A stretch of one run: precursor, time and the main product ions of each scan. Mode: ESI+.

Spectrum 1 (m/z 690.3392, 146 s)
155.0428 | 3; 165.0274 | 2; 234.0849 | 2; 235.0690 | 5; 250.1528 | 3; 252.0951 | 7; 280.1256 | 2; 281.1287 | 2; 302.1467 | 3; 319.1741 | 9;
347.1688 | 6; 348.1532 | 8; 349.1489 | 12; 365.1797 | 13; 403.2672 | 2; 404.2709 | 4; 405.2738 | 4; 412.2193 | 2; 434.2003 | 3; 462.2340 | 38;
477.2497 | 2; 478.2542 | 3; 480.2060 | 3; 516.2446 | 3; 575.3163 | 49; 577.2596 | 17; 629.3303 | 3; 690.3414 | 100

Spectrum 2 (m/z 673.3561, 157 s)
120.0807 | 3; 144.0656 | 2; 162.0762 | 14; 169.0974 | 2; 171.1128 | 3; 217.1337 | 21; 244.1291 | 2; 245.1285 | 8; 259.1287 | 100; 268.1652 | 5;
387.2393 | 3; 406.1972 | 2; 415.2339 | 3; 503.2499 | 10

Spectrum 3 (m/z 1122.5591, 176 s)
222.2549 | 5; 256.0610 | 6; 501.2485 | 10; 527.2928 | 7; 655.3149 | 6; 762.1376 | 6; 766.1448 | 6; 865.4612 | 21; 883.6302 | 6; 901.5556 | 7;
1033.5475 | 21; 1064.2223 | 6; 1105.5244 | 24; 1122.5527 | 100

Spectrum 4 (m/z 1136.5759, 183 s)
132.9048 | 3; 175.8036 | 3; 221.0942 | 3; 239.2106 | 4; 246.8502 | 3; 476.2493 | 6; 603.3353 | 4; 630.3184 | 15; 655.3276 | 4; 865.4587 | 12;
1061.4562 | 4; 1136.5751 | 100

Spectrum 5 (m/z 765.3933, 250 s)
157.9333 | 4; 174.7995 | 4; 380.2191 | 26; 450.2104 | 6; 542.2728 | 31; 673.3310 | 16; 765.3943 | 100

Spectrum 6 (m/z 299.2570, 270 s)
81.0701 | 86; 83.0857 | 50; 85.1014 | 68; 89.0596 | 10; 95.0856 | 100; 97.1012 | 40; 103.0754 | 5; 105.0699 | 44; 109.1013 | 55; 111.1170 | 29;
123.1170 | 31; 125.1322 | 5; 137.1325 | 17; 195.1850 | 4; 243.1861 | 39; 243.2321 | 28; 258.2784 | 10

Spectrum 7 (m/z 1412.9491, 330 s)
81.0701 | 4; 95.0856 | 4; 109.1013 | 2; 176.9923 | 3; 195.0029 | 100; 196.0065 | 5; 523.4721 | 4; 524.4745 | 4; 717.4669 | 14; 718.4728 | 14

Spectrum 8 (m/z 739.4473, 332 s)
124.9375 | 3; 176.9925 | 5; 198.9743 | 100; 216.9851 | 7; 287.1954 | 4; 299.2573 | 2; 423.1885 | 12; 475.2422 | 4; 497.2270 | 3; 739.4500 | 72

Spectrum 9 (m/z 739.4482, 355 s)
176.9922 | 7; 198.9742 | 100; 216.9849 | 5; 287.1960 | 5; 423.1886 | 13; 475.2424 | 2; 739.4485 | 57

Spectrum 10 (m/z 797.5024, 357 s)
94.8721 | 3; 171.8822 | 2; 189.9057 | 2; 303.1898 | 2; 358.8817 | 2; 545.0446 | 3; 553.4220 | 26; 733.5891 | 3; 767.4846 | 12; 772.7489 | 3;
797.4968 | 100

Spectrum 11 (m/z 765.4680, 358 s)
110.8522 | 2; 198.9743 | 37; 242.9317 | 2; 267.0620 | 10; 270.2436 | 2; 521.3979 | 51; 735.4600 | 12; 765.4695 | 100

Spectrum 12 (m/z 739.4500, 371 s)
176.9922 | 4; 198.9743 | 100; 216.9852 | 5; 287.1953 | 4; 423.1884 | 10; 475.2434 | 4; 497.2263 | 3; 739.4506 | 75

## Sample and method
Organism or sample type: Bacillus subtilis
MS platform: Q-Exactive
Sample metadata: genotype: wild type
Data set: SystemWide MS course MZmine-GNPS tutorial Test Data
